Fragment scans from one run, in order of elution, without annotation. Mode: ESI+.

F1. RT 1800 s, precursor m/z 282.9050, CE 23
major (over 30%): 52.9437, 55.8983, 86.0307, 132.8801, 166.0699, 190.1862

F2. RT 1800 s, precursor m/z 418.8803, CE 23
major (over 30%): 56.5856, 68.2260, 71.7982, 79.1669, 80.1586, 95.1326, 116.4901, 139.4816, 142.7423, 234.2751

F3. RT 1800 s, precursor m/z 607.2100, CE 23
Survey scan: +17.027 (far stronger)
major (over 30%): 66.9956, 70.0498, 77.9142, 110.1318, 118.1165, 204.8331, 316.0576, 324.3388, 548.8661

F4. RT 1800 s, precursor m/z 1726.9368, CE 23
major (over 30%): 185.1656, 208.7389, 286.3646, 298.6957, 412.5228, 787.7863, 1405.2385, 1586.1344

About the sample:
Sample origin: Homo sapiens
MS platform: Thermo Orbitrap Exploris 240
Preparation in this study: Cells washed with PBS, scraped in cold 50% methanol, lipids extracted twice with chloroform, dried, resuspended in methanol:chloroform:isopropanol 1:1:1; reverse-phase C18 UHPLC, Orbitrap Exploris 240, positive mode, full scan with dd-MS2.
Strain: HFF-hTERT fibroblasts
Treatment: HCMV infection (TB40/E-GFP)
Time: 48 hours post infection
Material: cultured fibroblast cells
Dataset: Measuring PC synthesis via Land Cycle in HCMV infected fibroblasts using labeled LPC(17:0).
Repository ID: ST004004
